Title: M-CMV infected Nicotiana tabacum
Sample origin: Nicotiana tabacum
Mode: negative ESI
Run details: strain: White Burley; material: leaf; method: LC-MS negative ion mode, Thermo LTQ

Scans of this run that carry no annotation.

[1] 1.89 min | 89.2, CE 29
**LARGE** 88.7
**SMALL** 88.1

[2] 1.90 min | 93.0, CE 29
**LARGE** 92.8
**SMALL** 60.0; 70.9; 72.9

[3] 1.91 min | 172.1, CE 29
**LARGE** 152.9; 153.9; 172.1
**SMALL** 71.9; 72.9; 154.9

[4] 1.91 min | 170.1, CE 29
**LARGE** 151.9; 152.8; 170.0
**SMALL** 71.8; 153.9

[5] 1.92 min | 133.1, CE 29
**LARGE** 132.9
**SMALL** 114.9

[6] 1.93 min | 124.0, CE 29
**LARGE** 61.7; 79.6; 123.8
**SMALL** 104.9

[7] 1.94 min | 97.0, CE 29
**LARGE** 96.7
**SMALL** 52.7

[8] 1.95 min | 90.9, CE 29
**LARGE** 90.7
**SMALL** 73.9; 76.0; 76.9

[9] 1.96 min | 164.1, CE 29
**LARGE** 146.9; 163.9
**SMALL** 71.9; 148.0

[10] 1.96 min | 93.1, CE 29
**LARGE** 92.8
**SMALL** 60.9; 91.0

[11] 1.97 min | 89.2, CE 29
**LARGE** 88.0; 88.7

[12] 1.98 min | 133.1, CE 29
**LARGE** 132.9
**SMALL** 115.0

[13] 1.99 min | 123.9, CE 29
**LARGE** 61.6; 79.1; 79.7; 123.9
**SMALL** 59.8; 77.7; 104.9

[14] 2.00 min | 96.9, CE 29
**LARGE** 96.6
**SMALL** 52.6

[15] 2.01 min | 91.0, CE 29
**LARGE** 90.7
**SMALL** 88.9

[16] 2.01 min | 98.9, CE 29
**LARGE** 98.7
**SMALL** 54.7

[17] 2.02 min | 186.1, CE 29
**LARGE** 124.9; 186.0
**SMALL** 126.0; 141.0; 141.9; 146.7; 147.9; 167.0; 167.9; 169.0

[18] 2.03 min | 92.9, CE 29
**LARGE** 92.7
**SMALL** 60.0; 62.0; 64.9; 74.0

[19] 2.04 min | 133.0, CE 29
**LARGE** 132.9
**SMALL** 114.9

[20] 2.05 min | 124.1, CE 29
**LARGE** 61.8; 79.5; 123.9
**SMALL** 91.8; 103.9; 104.9

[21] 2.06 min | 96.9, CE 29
**LARGE** 96.8
**SMALL** 52.8

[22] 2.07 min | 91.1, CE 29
**LARGE** 90.8
**SMALL** 59.0; 73.0

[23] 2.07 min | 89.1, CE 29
**LARGE** 88.8
**SMALL** 87.9

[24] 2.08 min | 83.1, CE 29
**LARGE** 82.8

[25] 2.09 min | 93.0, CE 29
**LARGE** 92.8
**SMALL** 72.9; 73.9

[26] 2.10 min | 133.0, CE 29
**LARGE** 132.9
**SMALL** 114.7

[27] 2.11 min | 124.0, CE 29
**LARGE** 61.8; 79.6; 123.9
**SMALL** 77.9; 91.7; 103.8; 104.9

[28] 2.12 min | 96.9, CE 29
**LARGE** 96.7
**SMALL** 52.7

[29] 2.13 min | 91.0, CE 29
**LARGE** 90.6
**SMALL** 72.9; 74.9; 75.9; 76.9

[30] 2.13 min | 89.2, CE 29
**LARGE** 88.8
**SMALL** 87.9

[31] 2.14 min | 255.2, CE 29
**LARGE** 232.1; 235.9; 236.9; 255.2
**SMALL** 89.0; 128.6; 140.9; 146.4; 153.2; 192.9; 194.2; 205.2; 207.9; 209.2; 212.3; 224.9; 228.8; 237.8; 238.4; 239.1; 241.0; 245.4

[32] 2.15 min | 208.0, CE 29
**LARGE** 119.9; 164.0
**SMALL** 118.8; 120.8; 144.9; 146.0; 147.0; 165.0; 176.9; 188.9; 189.9; 191.1; 208.0

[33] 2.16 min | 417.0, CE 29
**LARGE** 208.0

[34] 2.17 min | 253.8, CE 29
**LARGE** 208.0
**SMALL** 206.9; 235.0

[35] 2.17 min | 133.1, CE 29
**LARGE** 132.8
**SMALL** 114.9

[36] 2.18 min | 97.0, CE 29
**LARGE** 96.7
**SMALL** 52.7

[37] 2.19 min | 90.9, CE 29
**LARGE** 90.7
**SMALL** 89.9

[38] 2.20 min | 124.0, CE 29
**LARGE** 61.7; 79.6; 123.9
**SMALL** 59.8; 77.8; 92.0; 94.7; 104.8

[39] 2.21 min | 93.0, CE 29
**LARGE** 92.8
**SMALL** 72.9

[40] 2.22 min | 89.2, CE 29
**LARGE** 88.7

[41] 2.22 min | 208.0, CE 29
**LARGE** 120.0; 120.9; 163.0; 164.0
**SMALL** 118.9; 145.0; 145.9; 146.9; 161.0; 161.9; 165.1; 176.6; 181.1; 189.0; 190.0; 190.9; 193.0; 208.2

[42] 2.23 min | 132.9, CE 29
**LARGE** 133.0
**SMALL** 114.9

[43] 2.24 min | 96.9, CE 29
**LARGE** 96.7
**SMALL** 52.7

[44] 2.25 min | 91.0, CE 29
**LARGE** 90.8
**SMALL** 59.9; 71.0

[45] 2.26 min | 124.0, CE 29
**LARGE** 61.6; 79.5; 123.9
**SMALL** 103.9; 104.8

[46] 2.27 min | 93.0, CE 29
**LARGE** 92.7
**SMALL** 72.0

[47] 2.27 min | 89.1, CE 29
**LARGE** 88.8
**SMALL** 59.0

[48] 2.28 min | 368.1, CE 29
**LARGE** 178.9; 350.2
**SMALL** 112.9; 118.9; 130.9; 142.9; 160.7; 192.9; 249.9; 250.8; 283.1; 307.1

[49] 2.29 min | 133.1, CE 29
**LARGE** 133.0
**SMALL** 114.9

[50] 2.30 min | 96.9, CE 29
**LARGE** 96.7
**SMALL** 52.7

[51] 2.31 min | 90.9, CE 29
**LARGE** 90.7
**SMALL** 72.0; 73.0; 76.9; 89.0

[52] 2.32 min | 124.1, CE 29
**LARGE** 61.8; 79.6; 123.8
**SMALL** 105.1

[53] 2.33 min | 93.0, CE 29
**LARGE** 92.8
**SMALL** 60.9; 73.9; 88.9

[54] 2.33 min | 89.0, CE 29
**LARGE** 88.8
**SMALL** 74.9

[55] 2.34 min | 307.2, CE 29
**LARGE** 144.9
**SMALL** 98.8; 100.8; 112.9; 118.4; 126.9; 142.9; 146.0; 160.9; 178.9; 187.0; 199.1; 216.9; 222.5; 237.4; 246.3; 263.0; 288.4; 289.1; 297.7; 298.7

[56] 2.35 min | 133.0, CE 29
**LARGE** 133.0
**SMALL** 114.8

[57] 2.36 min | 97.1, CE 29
**LARGE** 96.7
**SMALL** 52.7

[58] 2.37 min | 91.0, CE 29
**LARGE** 90.9
**SMALL** 90.0

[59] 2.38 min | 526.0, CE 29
**LARGE** 408.1; 466.1
**SMALL** 390.2; 406.2; 508.0

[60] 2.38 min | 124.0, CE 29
**LARGE** 61.7; 79.5; 123.9
**SMALL** 78.1; 91.0; 91.8; 94.3; 104.9

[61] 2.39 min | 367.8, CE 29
**LARGE** 179.0; 350.2
**SMALL** 319.9; 325.1

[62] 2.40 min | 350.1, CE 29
**LARGE** 113.0; 118.8; 142.9; 160.8; 170.1; 179.0
**SMALL** 124.7; 130.9; 148.8; 180.1

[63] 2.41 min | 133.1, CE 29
**LARGE** 132.9
**SMALL** 114.8
